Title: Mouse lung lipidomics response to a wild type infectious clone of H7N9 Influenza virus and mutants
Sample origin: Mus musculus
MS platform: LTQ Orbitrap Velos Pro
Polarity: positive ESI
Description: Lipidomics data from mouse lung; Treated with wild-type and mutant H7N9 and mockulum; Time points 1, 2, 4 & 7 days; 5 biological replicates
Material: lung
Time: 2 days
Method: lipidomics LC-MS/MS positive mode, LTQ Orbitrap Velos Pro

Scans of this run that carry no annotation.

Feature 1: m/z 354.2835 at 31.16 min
- 103.0611/100
- 175.0385/69
- 267.0714/11
- 309.1898/4
- 336.3137/8
- 337.2964/31

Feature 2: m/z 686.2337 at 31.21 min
- 223.0671/4
- 237.0462/100
- 237.8718/5
- 311.0915/7
- 355.0732/73
- 356.1441/5
- 357.1729/4
- 371.0857/5
- 387.1220/15
- 429.1100/32
- 430.1798/15
- 431.0833/37
- 577.1391/29
- 587.4741/4
- 588.5810/6
- 593.1146/4
- 609.1400/42
- 623.1755/25
- 637.3528/5
- 667.5298/7
- 668.4460/10
- 669.3830/7

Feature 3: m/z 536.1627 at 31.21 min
- 147.0649/5
- 149.0442/64
- 167.0547/12
- 221.0833/13
- 223.0625/10
- 225.0415/6
- 239.0937/5
- 281.0500/77
- 299.0605/100
- 326.9646/7
- 341.0167/9
- 344.9749/27
- 355.0674/3
- 359.0271/15
- 415.0348/31
- 417.8567/3

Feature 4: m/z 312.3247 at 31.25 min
- 151.0085/12
- 192.2298/8
- 196.1176/11
- 206.2325/7
- 213.1335/9
- 226.9914/9
- 228.1148/7
- 238.2082/9
- 239.1006/8
- 240.2745/7
- 249.2022/7
- 252.2344/14
- 253.1086/13
- 254.0471/14
- 256.2573/10
- 267.2005/52
- 270.1921/10
- 276.1389/13
- 277.2572/11
- 284.3391/17
- 294.1656/100
- 295.1469/45

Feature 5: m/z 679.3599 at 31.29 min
- 184.0759/50
- 377.2863/9
- 487.4760/11
- 494.4849/12
- 504.0527/10
- 535.5131/9
- 537.3628/11
- 549.4758/14
- 563.3725/10
- 573.2123/9
- 575.3597/10
- 593.9685/9
- 597.1711/10
- 615.5013/12
- 618.7068/17
- 619.5753/27
- 621.0399/31
- 633.6111/21
- 643.4117/14
- 660.5481/12
- 661.5286/100
- 662.4591/52

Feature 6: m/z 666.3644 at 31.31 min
- 215.1421/3
- 223.0508/4
- 271.2045/7
- 279.1135/8
- 335.1756/9
- 433.1518/6
- 453.1208/9
- 509.1827/41
- 565.2457/12
- 621.3077/100

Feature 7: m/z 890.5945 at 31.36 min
- 363.3778/28
- 385.3260/36
- 387.4000/62
- 485.3485/32
- 507.3156/34
- 512.4147/32
- 553.6002/33
- 599.5065/26
- 646.5875/33
- 687.7825/30
- 705.7218/51
- 718.5803/65
- 735.1620/32
- 770.4114/48
- 771.6581/28
- 803.6422/55
- 809.6068/29
- 827.7657/33
- 830.3683/29
- 854.6375/39
- 872.7166/100
- 873.5522/39

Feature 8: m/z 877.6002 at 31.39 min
- 203.0637/3
- 219.0972/32
- 336.2720/8
- 346.1414/5
- 364.1440/27
- 396.1545/36
- 470.2842/63
- 471.0548/3
- 498.3966/3
- 526.3370/8
- 558.2465/29
- 576.2605/100
- 604.4297/4
- 614.4141/10
- 632.3337/46
- 660.5052/10
- 688.3383/24
- 720.4794/5
- 772.6265/12
- 776.5780/5
- 832.6575/3
- 859.5938/3

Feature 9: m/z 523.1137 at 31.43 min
- 207.0365/5
- 209.0044/6
- 222.9562/45
- 223.9846/21
- 225.0220/34
- 281.0356/69
- 282.0224/32
- 283.0343/100
- 297.0313/20
- 298.0907/12
- 299.0153/41
- 300.0694/9
- 301.0282/29
- 446.1693/5
- 459.4593/3
- 462.5143/3
- 477.4571/4
- 478.4501/4
- 491.0829/7
- 504.4803/17
- 505.2728/83
- 507.0562/5

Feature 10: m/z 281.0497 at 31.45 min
- 123.1424/7
- 135.1322/4
- 151.1440/4
- 154.1316/3
- 165.1660/3
- 169.1466/3
- 192.1448/3
- 197.1349/3
- 205.1198/8
- 207.0529/8
- 210.2055/3
- 221.1221/14
- 223.1422/8
- 225.0880/5
- 235.2632/12
- 236.1808/4
- 239.2508/11
- 245.2166/19
- 253.2272/5
- 262.2251/5
- 263.2620/100
- 264.1928/4

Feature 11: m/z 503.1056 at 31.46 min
- 100.1114/2
- 147.0647/7
- 149.0440/100
- 167.0545/24
- 221.0833/19
- 225.0398/3
- 239.0939/11
- 281.0497/67
- 299.0602/90
- 326.9633/11
- 341.0162/15
- 344.9745/50
- 359.0266/22
- 398.9993/2
- 415.0344/43

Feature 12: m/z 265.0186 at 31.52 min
- 109.0796/3
- 123.1458/4
- 139.0293/3
- 149.0697/9
- 155.1009/3
- 169.1768/3
- 181.1218/3
- 189.1316/3
- 191.2411/4
- 193.2055/9
- 193.9846/4
- 195.1271/4
- 205.1165/13
- 207.1608/9
- 209.0628/4
- 219.1093/7
- 220.1518/4
- 221.0443/5
- 223.1346/19
- 229.1588/13
- 247.0916/100
- 248.1290/10

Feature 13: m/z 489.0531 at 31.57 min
- 149.0442/29
- 167.0549/5
- 377.1860/3
- 400.9832/100
- 418.9940/53
- 489.0566/6

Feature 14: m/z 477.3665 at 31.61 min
- 289.1633/5
- 307.0864/8
- 322.1668/6
- 327.0540/14
- 373.0729/6
- 389.3350/7
- 402.2377/5
- 403.1460/9
- 413.3295/5
- 414.3078/10
- 417.3734/21
- 419.1608/33
- 420.2194/10
- 431.3026/7
- 432.3722/5
- 433.3298/7
- 442.2885/5
- 445.3912/6
- 459.3731/100
- 460.3090/18
- 465.8768/6
- 468.9245/17

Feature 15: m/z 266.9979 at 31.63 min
- 111.0421/4
- 123.0480/8
- 138.9991/3
- 151.0813/4
- 152.9527/5
- 155.0901/5
- 169.0665/17
- 187.1467/4
- 191.1279/4
- 195.0294/4
- 203.2297/6
- 207.1590/11
- 209.1429/10
- 210.1079/5
- 211.1378/24
- 223.2802/5
- 225.1217/13
- 231.2674/29
- 235.1367/5
- 239.2075/9
- 248.1754/12
- 249.1538/100

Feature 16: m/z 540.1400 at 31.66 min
- 255.2655/3
- 281.1752/3
- 282.1978/2
- 283.0390/8
- 285.0458/3
- 307.1071/2
- 327.2646/3
- 355.1759/2
- 477.4328/8
- 485.4705/2
- 491.3012/3
- 494.4574/6
- 495.4587/8
- 505.4155/7
- 507.0668/12
- 522.0353/11
- 523.1512/100
- 524.2618/3
- 525.3633/2

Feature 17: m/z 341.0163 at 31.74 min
- 109.0748/5
- 111.1014/5
- 183.0646/6
- 209.0619/5
- 211.1512/5
- 221.1809/5
- 227.2347/5
- 267.1284/17
- 281.2022/38
- 282.2563/5
- 283.0355/10
- 285.1695/7
- 295.2849/12
- 296.2400/10
- 299.2770/18
- 305.3710/30
- 307.8721/5
- 322.2955/20
- 323.2929/100
- 324.3407/18
- 324.9740/20
- 326.0275/18

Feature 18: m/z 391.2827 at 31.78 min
- 71.0956/10
- 113.0831/31
- 148.9702/97
- 166.9652/23
- 233.1069/2
- 261.0255/24
- 279.0875/100
- 331.1334/2
- 373.3058/8
- 374.1828/2

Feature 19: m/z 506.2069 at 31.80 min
- 155.1847/16
- 169.1375/5
- 265.3011/10
- 282.1234/16
- 283.0905/26
- 284.1417/19
- 289.2668/5
- 307.2710/7
- 371.1546/13
- 401.0369/7
- 402.0625/13
- 418.1325/12
- 419.2519/50
- 425.2067/6
- 443.2588/7
- 445.6715/7
- 461.3677/100
- 471.3630/6
- 487.5846/18
- 488.4945/31
- 489.4650/18
- 490.1013/56

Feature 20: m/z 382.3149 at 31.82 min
- 103.0643/100
- 119.0436/2
- 164.0757/3
- 175.0435/49
- 253.8871/2
- 259.2070/3
- 322.1240/3
- 324.3621/3
- 334.1362/3
- 337.3112/24
- 340.3090/4
- 346.2891/9
- 347.3146/3
- 350.1969/3
- 364.3694/39
- 365.3189/13

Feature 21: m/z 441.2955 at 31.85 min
- 111.0816/12
- 129.0226/20
- 267.0782/11
- 269.1386/43
- 283.2297/67
- 287.2208/26
- 301.2056/29
- 315.0989/54
- 329.2108/18
- 341.2674/22
- 353.3674/15
- 371.0942/19
- 378.3456/12
- 381.2689/47
- 383.3190/12
- 385.2149/18
- 395.4331/18
- 396.3299/41
- 399.4321/14
- 405.2997/15
- 423.2674/100
- 424.3176/40

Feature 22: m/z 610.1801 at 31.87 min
- 149.0442/19
- 167.0547/4
- 221.0834/31
- 225.0414/3
- 239.0939/13
- 266.9970/5
- 281.0498/16
- 285.0084/40
- 299.0604/24
- 339.0370/2
- 344.9740/6
- 355.0683/100
- 400.9828/12
- 415.0341/10
- 418.9939/8

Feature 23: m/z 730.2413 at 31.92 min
- 207.0414/5
- 223.0102/17
- 266.9600/4
- 280.9744/14
- 297.0202/12
- 314.9775/2
- 341.0270/7
- 355.0373/33
- 371.0699/54
- 429.0821/100
- 445.0862/89
- 462.9715/3
- 503.1761/3
- 519.1290/5
- 650.9528/6
- 667.0383/36

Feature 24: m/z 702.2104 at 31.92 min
- 207.0407/12
- 222.9787/25
- 267.0081/4
- 281.0157/12
- 297.0952/17
- 314.8786/12
- 341.0238/4
- 355.0229/28
- 371.0533/60
- 429.0831/86
- 445.0948/100
- 463.2156/2
- 519.0472/14
- 650.2760/2
- 651.2859/11
- 667.0457/91
- 667.8447/2
- 684.5477/6
- 685.5814/4

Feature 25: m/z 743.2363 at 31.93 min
- 256.1079/17
- 345.3232/14
- 353.1770/16
- 401.0568/27
- 403.3723/23
- 442.3969/17
- 459.3804/17
- 489.4425/17
- 527.3408/22
- 560.4770/18
- 570.6747/89
- 602.5237/17
- 603.3892/17
- 609.2000/23
- 630.1415/25
- 644.4751/24
- 645.4760/59
- 682.7482/24
- 683.6180/25
- 698.7463/18
- 724.6255/100
- 725.6888/63

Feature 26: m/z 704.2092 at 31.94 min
- 222.9747/12
- 225.0996/11
- 297.1504/8
- 298.0896/7
- 299.0826/12
- 355.1171/11
- 356.0625/7
- 357.0602/24
- 371.1457/23
- 372.1656/14
- 373.1108/47
- 429.1554/26
- 430.2216/14
- 431.1569/57
- 445.1544/41
- 446.1018/28
- 447.1757/100
- 521.2740/17
- 653.1727/16
- 668.1016/10
- 669.1922/92
- 686.4850/21

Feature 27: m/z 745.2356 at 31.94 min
- 184.0856/31
- 397.2714/20
- 464.4453/24
- 490.3432/27
- 579.2708/53
- 584.9435/43
- 597.1642/26
- 605.1119/37
- 629.6477/18
- 638.6827/17
- 639.6025/66
- 646.6952/33
- 647.5784/85
- 655.9772/31
- 681.6180/39
- 682.4972/48
- 701.4781/20
- 709.5803/37
- 716.0487/43
- 725.9482/68
- 727.6448/70
- 728.7058/100

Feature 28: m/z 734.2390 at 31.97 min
- 223.0114/12
- 225.0819/17
- 299.0928/12
- 357.0459/30
- 359.0885/28
- 371.0257/19
- 372.1147/14
- 373.0998/44
- 374.1101/23
- 375.0579/34
- 430.1172/23
- 431.0576/100
- 432.0905/53
- 433.0867/53
- 445.2228/13
- 446.1330/17
- 447.1010/57
- 448.1867/47
- 449.1490/37
- 523.1848/12
- 671.1172/93
- 716.6160/11

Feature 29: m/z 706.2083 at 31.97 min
- 206.9272/10
- 225.0453/14
- 267.2616/11
- 299.0923/15
- 317.2330/11
- 358.0967/10
- 372.0649/14
- 373.1232/34
- 374.1032/18
- 375.2707/15
- 430.1932/11
- 431.1872/38
- 432.1346/14
- 433.1134/30
- 447.0834/30
- 448.1190/15
- 449.0919/44
- 523.2802/14
- 655.2029/14
- 661.7228/9
- 671.1722/100
- 688.0821/13

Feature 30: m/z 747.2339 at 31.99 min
- 184.0547/100
- 281.0642/17
- 355.0117/7
- 371.2153/10
- 373.1219/8
- 415.0969/11
- 445.3825/9
- 463.3106/14
- 543.2794/9
- 599.2742/10
- 615.3290/7
- 649.6760/14
- 655.5610/9
- 660.4103/7
- 662.5669/9
- 686.8593/8
- 687.6311/9
- 688.9148/12
- 712.1860/13
- 729.7518/28
- 730.6151/12
- 731.2679/12
